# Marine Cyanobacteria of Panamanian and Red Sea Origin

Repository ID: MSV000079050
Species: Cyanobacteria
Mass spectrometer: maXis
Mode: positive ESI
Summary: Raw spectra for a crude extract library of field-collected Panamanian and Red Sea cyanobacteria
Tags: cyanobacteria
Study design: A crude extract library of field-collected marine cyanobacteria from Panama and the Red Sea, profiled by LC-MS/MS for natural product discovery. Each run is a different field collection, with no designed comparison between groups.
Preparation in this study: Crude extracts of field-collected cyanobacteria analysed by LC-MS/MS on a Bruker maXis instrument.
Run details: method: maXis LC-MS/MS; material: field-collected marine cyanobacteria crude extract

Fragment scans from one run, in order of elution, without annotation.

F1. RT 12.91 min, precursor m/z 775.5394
146.117 7
340.207 5
421.144 8
494.283 5
533.280 6
534.268 6
551.287 8
645.401 6
663.412 13
664.415 12
771.571 5
771.668 5
772.498 6
773.417 5
773.509 5
773.547 6
773.589 16
775.534 100

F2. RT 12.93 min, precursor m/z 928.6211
305.096 6
323.112 10
326.173 10
344.185 8
345.182 5
372.179 8
390.191 17
391.187 6
515.243 5
565.281 9
566.291 6
756.461 4
868.589 16
869.600 6
925.550 9
926.555 10
926.671 10
928.610 100

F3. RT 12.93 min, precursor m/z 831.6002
108.079 7
233.115 8
259.094 5
277.107 18
282.166 6
288.157 7
295.120 10
296.121 6
316.160 6
334.162 9
542.232 8
719.470 9
768.533 5
769.529 6
770.556 7
828.559 22
829.582 21
831.592 100

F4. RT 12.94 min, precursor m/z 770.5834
122.107 36
146.121 60
203.104 34
217.077 35
245.086 38
311.296 44
433.771 35
477.307 51
511.300 45
624.419 34
663.405 100
735.535 31
749.547 36
753.546 36
767.649 60
768.544 51
768.697 39
768.771 36

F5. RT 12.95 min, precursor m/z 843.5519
300.161 3
318.168 4
346.164 4
491.205 4
503.244 88
504.246 33
505.247 4
521.253 21
522.255 9
564.233 4
565.245 100
566.246 37
567.249 8
670.427 3
782.551 5
843.542 42

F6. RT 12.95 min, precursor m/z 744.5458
187.073 8
233.082 14
251.092 32
269.101 22
308.148 11
515.331 6
572.395 9
573.395 5
575.355 9
627.457 8
632.411 9
633.415 5
635.372 5
684.517 17
685.519 6
687.476 12
742.523 15
744.536 100

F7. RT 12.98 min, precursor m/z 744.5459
205.087 8
223.097 7
233.081 9
244.133 7
251.092 87
252.094 13
269.102 11
290.139 6
308.148 13
463.234 8
572.392 9
632.413 12
633.418 7
635.375 6
684.515 20
687.482 7
742.523 17
744.539 100

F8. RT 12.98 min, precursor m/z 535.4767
264.268 4
282.278 7
463.227 4
489.808 4
520.504 3
533.312 3
533.355 3
533.476 4
535.469 100

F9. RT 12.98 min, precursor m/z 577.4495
159.116 6
179.183 6
236.231 5
237.144 5
238.152 9
264.269 8
278.284 8
295.190 10
296.187 7
535.393 7
560.503 8
561.510 5
574.391 8
574.474 5
575.387 8
575.430 22
575.479 14
577.444 100

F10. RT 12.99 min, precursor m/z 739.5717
146.115 30
244.135 34
251.090 89
262.147 33
269.102 31
306.135 43
308.148 100
309.150 28
381.225 32
424.256 28
572.394 53
575.427 90
576.425 27
630.397 80
632.409 32
684.519 78
735.477 29
739.561 96

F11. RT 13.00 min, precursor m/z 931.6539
305.105 11
323.111 13
344.176 9
354.167 13
362.157 14
372.177 15
390.191 19
566.290 12
653.287 13
819.522 12
868.586 16
869.620 19
870.647 17
871.628 30
928.618 62
928.679 45
929.634 99
931.651 100

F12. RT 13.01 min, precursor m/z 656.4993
161.060 22
179.070 22
197.081 32
207.066 20
225.077 100
226.081 17
355.210 13
377.195 18
432.239 14
437.215 18
467.339 29
468.340 15
489.320 19
544.363 28
546.377 23
549.341 62
601.448 18
653.576 12

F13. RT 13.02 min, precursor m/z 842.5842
300.159 6
318.171 6
346.165 26
347.168 7
364.176 5
491.207 4
503.245 70
504.248 27
505.252 5
521.255 19
522.258 6
565.245 100
566.248 37
567.253 7
670.427 7
782.554 13
783.559 7
842.575 71

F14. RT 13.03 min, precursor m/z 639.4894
133.063 8
152.080 9
161.061 22
165.078 8
179.071 27
197.083 11
197.109 8
207.065 21
225.076 100
226.081 14
227.079 10
243.087 22
282.127 8
355.215 29
356.215 13
395.262 8
467.339 21
468.335 9

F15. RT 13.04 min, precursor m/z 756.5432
118.123 5
122.098 11
246.147 4
256.129 6
274.143 7
292.155 5
302.138 8
303.136 6
320.148 16
472.260 7
532.275 4
584.394 11
644.408 14
696.517 8
697.517 7
753.552 6
753.582 4
756.539 100

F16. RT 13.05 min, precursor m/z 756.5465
118.123 5
122.096 7
246.149 5
256.134 5
274.141 7
292.152 4
302.139 5
320.149 27
472.268 5
584.394 13
585.392 6
644.413 9
645.411 5
696.515 7
697.518 7
753.561 8
754.560 5
756.537 100

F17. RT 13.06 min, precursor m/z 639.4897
161.058 31
165.052 10
179.070 26
189.054 23
190.119 11
207.067 35
225.075 100
226.076 20
227.089 7
243.085 32
244.087 11
264.127 21
282.136 17
355.211 34
356.211 12
467.337 17
637.528 10
639.484 7

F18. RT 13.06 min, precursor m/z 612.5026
268.150 8
609.535 5
610.448 7
610.590 7
612.497 100

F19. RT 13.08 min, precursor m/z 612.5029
322.279 5
610.454 6
610.603 4
612.496 100

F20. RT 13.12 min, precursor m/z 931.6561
259.096 9
260.098 8
305.100 20
323.115 28
324.113 6
325.120 7
390.195 6
565.279 14
566.282 12
567.289 7
653.295 6
699.470 7
871.629 14
872.625 12
928.616 9
928.683 35
929.679 24
931.648 100

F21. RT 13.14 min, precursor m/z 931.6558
215.106 10
259.096 10
277.106 15
287.085 8
305.103 36
323.114 39
362.163 10
363.171 10
390.187 8
565.282 16
566.283 8
819.510 8
871.618 17
872.625 10
928.608 12
928.686 26
929.677 23
931.647 100

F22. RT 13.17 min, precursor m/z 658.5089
179.066 23
207.067 49
225.077 63
226.081 38
377.191 44
437.215 47
489.317 33
546.373 27
547.381 22
549.337 64
550.348 37
601.445 48
602.438 32
655.508 34
655.569 35
656.485 95
656.584 27
658.507 100

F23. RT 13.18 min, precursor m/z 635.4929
135.112 10
225.073 10
225.117 8
243.092 6
247.887 7
353.225 12
353.264 6
354.231 10
537.496 6
594.443 9
595.226 8
616.541 9
632.556 9
632.598 10
633.427 26
633.500 8
633.589 6
635.485 100

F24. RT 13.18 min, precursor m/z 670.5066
135.124 3
151.150 4
177.090 5
334.128 3
335.215 5
429.245 3
430.240 3
446.254 15
447.250 3
558.376 24
559.380 10
560.379 3
629.373 6
667.526 4
667.586 4
668.568 3
668.617 6
670.504 100

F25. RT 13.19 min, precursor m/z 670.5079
122.098 6
177.087 4
183.124 4
193.091 5
193.122 5
334.130 5
409.310 6
428.242 7
429.246 8
446.255 24
447.261 8
558.379 37
559.384 15
560.374 5
667.538 5
667.589 5
668.603 12
670.504 100

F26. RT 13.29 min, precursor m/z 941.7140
141.057 30
146.122 30
175.115 27
301.194 25
335.218 54
349.185 25
374.163 34
421.261 22
595.335 23
629.474 100
630.476 39
648.503 25
668.457 28
685.454 79
937.729 38
938.642 30
938.866 22
939.658 44

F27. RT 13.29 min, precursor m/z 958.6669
146.116 11
285.104 14
331.122 14
349.131 44
360.184 10
367.133 17
406.185 11
423.208 11
595.367 12
784.480 13
846.521 10
898.613 11
899.650 13
901.600 27
902.602 10
954.686 10
956.632 32
958.656 100

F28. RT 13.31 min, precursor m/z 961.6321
122.097 11
208.138 7
303.121 15
321.134 13
331.116 14
342.166 8
349.129 34
367.142 7
370.167 9
406.190 8
898.643 9
899.641 11
901.619 14
902.617 7
957.656 14
958.661 73
959.661 68
961.625 100

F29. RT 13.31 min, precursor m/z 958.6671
146.117 11
285.113 10
331.125 9
349.129 36
367.141 8
378.181 9
389.177 8
406.180 14
407.190 12
535.337 9
786.504 8
846.544 8
898.635 23
901.605 21
902.616 14
955.580 8
956.649 22
958.662 100

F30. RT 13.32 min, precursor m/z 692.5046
146.119 5
281.244 5
437.344 5
586.433 6
618.447 8
649.351 5
650.377 9
680.691 7
689.438 4
689.517 8
690.391 8
690.526 14
690.580 6
692.499 100

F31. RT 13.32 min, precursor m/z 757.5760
108.081 7
136.114 5
146.116 6
299.065 7
320.113 5
335.864 5
404.248 5
431.257 7
432.236 7
433.245 5
515.380 11
516.379 8
561.392 8
645.444 18
646.453 6
753.634 7
755.565 5
757.573 100

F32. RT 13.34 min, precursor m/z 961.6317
285.115 9
303.123 15
313.104 13
331.117 18
332.118 9
349.130 14
360.183 10
367.141 20
388.175 13
535.334 8
789.468 9
898.637 17
899.651 11
901.600 21
957.683 10
958.659 84
959.669 61
961.625 100

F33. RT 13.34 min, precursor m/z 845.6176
116.106 5
279.083 10
503.244 12
504.234 6
519.344 6
521.261 6
565.246 17
566.245 8
621.359 5
622.391 6
731.510 9
733.481 10
734.495 6
734.515 7
783.586 10
842.654 13
843.612 42
845.614 100

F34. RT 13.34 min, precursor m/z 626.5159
125.132 12
252.236 10
255.233 18
256.243 18
283.261 17
311.302 25
340.361 9
558.487 10
623.523 16
624.517 24
624.618 11
626.514 100

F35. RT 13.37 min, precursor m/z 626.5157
210.131 11
255.232 9
258.157 11
283.247 10
503.344 10
559.502 8
623.544 7
624.303 9
624.521 12
626.514 100

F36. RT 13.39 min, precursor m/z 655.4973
108.083 4
146.120 3
165.073 5
237.105 3
376.244 4
488.385 5
530.383 3
640.588 3
652.603 3
653.461 4
653.516 4
653.567 8
655.493 100

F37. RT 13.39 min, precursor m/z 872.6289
122.097 22
146.118 13
259.094 13
277.122 14
305.104 14
323.114 33
362.172 10
380.182 9
700.480 14
758.481 10
759.536 11
760.488 11
812.598 12
813.605 11
815.568 19
869.610 13
870.605 32
872.623 100

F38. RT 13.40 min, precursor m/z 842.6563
127.111 27
146.117 67
147.121 24
207.106 36
279.084 19
305.150 21
565.248 62
566.245 37
652.465 19
695.281 19
733.485 25
783.590 31
811.184 24
823.607 31
824.665 30
839.463 24
840.642 88
842.647 100

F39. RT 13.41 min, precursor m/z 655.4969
348.265 4
376.254 3
401.265 2
407.276 3
529.346 5
530.353 3
594.511 2
652.560 4
653.500 4
653.559 11
655.491 100

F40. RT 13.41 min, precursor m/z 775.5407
146.121 8
221.074 7
239.097 7
249.075 6
265.073 9
267.087 29
268.089 7
285.098 12
335.224 7
663.405 11
664.412 13
717.523 9
718.523 7
719.479 7
772.523 13
773.527 13
773.588 10
775.535 100

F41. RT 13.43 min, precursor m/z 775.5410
122.097 7
146.116 15
221.082 11
239.095 10
265.076 11
267.087 14
335.219 8
467.278 9
605.401 10
663.410 21
664.413 15
665.419 10
771.516 19
772.519 43
773.402 7
773.527 17
773.611 10
775.531 100

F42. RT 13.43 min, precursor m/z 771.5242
146.117 10
163.036 6
176.066 6
185.133 6
250.251 5
261.142 8
265.064 9
391.291 12
467.274 31
468.282 11
491.293 6
509.366 6
628.562 6
663.410 10
768.614 6
768.733 6
769.613 6
771.514 100

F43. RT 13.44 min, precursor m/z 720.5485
146.116 9
175.156 6
193.105 6
257.064 12
324.140 16
325.146 10
392.280 12
436.271 22
453.309 8
496.289 7
497.297 7
548.390 8
608.412 13
609.421 8
610.423 10
680.566 7
717.480 9
720.539 100

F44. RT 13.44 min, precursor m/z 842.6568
236.140 37
261.081 47
279.089 64
297.100 100
441.777 39
503.252 39
565.248 62
566.239 47
731.495 45
733.480 57
734.486 43
761.609 42
783.587 61
784.580 37
785.588 34
839.650 57
840.530 32
840.651 90

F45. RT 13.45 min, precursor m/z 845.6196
207.103 6
235.097 13
251.093 6
261.079 5
279.088 21
280.088 6
297.100 12
561.345 5
673.468 10
674.466 8
733.486 13
734.492 8
785.593 20
786.597 6
842.649 9
843.626 12
843.645 14
845.615 100

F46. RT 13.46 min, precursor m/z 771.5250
107.016 5
109.111 6
128.104 7
146.117 15
147.129 7
247.065 6
248.060 6
265.076 7
311.294 7
350.191 7
420.236 6
467.272 12
663.407 8
728.696 5
768.563 7
768.630 10
769.622 8
771.519 100

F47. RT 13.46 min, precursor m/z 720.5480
128.109 7
146.116 8
260.128 10
278.140 15
324.143 18
390.264 11
436.264 12
452.300 8
454.277 7
496.289 15
497.298 13
548.399 7
566.405 10
608.418 19
609.411 10
620.588 8
717.576 9
720.542 100

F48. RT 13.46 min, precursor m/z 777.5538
143.074 12
219.060 6
249.078 10
265.066 6
266.080 9
267.090 43
268.083 9
304.105 7
491.267 5
533.269 5
551.300 6
663.410 19
664.417 6
665.440 10
717.532 10
774.619 11
775.537 100
777.549 48

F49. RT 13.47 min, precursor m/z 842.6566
105.071 10
106.072 10
142.941 13
207.109 15
235.096 14
279.087 60
297.097 53
416.173 10
521.297 10
565.256 19
651.482 10
763.626 10
783.579 19
784.585 11
785.591 30
839.565 16
840.636 26
842.652 100

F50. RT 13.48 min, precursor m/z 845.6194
207.105 4
217.087 4
233.081 4
235.096 9
279.089 18
280.091 6
297.098 13
449.229 3
503.255 4
673.472 6
674.472 6
733.493 11
734.495 3
785.594 9
786.597 5
842.653 10
843.651 11
845.617 100

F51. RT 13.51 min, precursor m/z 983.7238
128.106 10
217.112 8
335.220 7
336.217 9
542.273 6
671.488 13
672.484 6
686.496 6
697.358 6
810.472 5
979.772 10
981.666 8
983.714 100

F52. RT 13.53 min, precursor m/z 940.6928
118.121 14
122.095 7
123.103 7
300.157 6
310.171 11
328.144 11
329.154 11
336.234 7
346.166 7
356.144 8
374.160 15
375.164 14
828.560 12
831.595 9
880.659 11
881.667 8
937.721 6
940.681 100

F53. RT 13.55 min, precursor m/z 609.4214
149.149 4
187.155 6
245.192 4
264.265 4
284.268 4
328.296 5
331.222 5
337.297 4
441.231 4
442.231 3
606.375 5
606.432 4
606.566 6
607.510 5
607.585 14
609.414 100

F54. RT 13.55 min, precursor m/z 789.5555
146.115 6
233.079 7
235.100 5
279.091 11
344.901 5
505.269 11
507.287 7
548.397 5
566.311 6
618.395 5
674.460 6
675.460 5
677.427 17
678.428 6
729.515 7
786.578 17
787.586 18
789.547 100

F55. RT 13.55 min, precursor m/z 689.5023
123.119 7
159.112 10
164.108 7
207.111 8
253.100 9
283.143 7
353.121 7
447.239 6
465.241 17
521.315 6
577.370 22
578.368 10
579.376 9
686.542 10
687.422 12
687.515 28
687.630 9
689.497 100

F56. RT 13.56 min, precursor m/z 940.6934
122.100 14
123.094 13
146.112 8
304.180 12
323.114 12
338.138 14
346.155 9
374.163 22
392.178 26
768.509 9
769.554 12
828.560 9
880.667 22
881.673 17
937.501 9
937.753 13
938.545 8
940.683 100

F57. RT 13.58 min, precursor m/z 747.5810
119.086 9
135.121 6
146.120 9
241.074 7
387.223 6
411.746 7
470.326 6
635.456 13
636.450 8
703.606 9
709.380 12
711.390 8
743.600 9
744.617 6
744.730 7
745.497 6
745.556 22
747.572 100

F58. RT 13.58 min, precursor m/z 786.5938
128.107 18
146.119 18
207.099 36
217.087 23
235.096 24
251.094 21
279.086 93
297.097 29
505.280 19
565.296 22
617.402 31
618.398 18
674.458 26
677.421 36
729.525 32
730.533 26
784.567 36
786.587 100

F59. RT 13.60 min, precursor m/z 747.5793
107.049 6
122.097 4
146.118 13
393.195 4
523.318 8
635.443 18
636.455 6
637.470 5
710.383 11
743.607 12
744.601 6
744.726 6
745.057 5
745.485 4
745.563 9
745.655 10
747.570 100

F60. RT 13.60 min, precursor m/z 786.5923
189.090 20
207.102 20
233.079 20
235.097 39
251.090 19
261.073 33
279.087 100
297.096 53
353.153 22
505.269 21
617.397 49
674.456 17
677.421 39
678.429 37
729.527 79
730.526 37
784.562 17
786.582 100
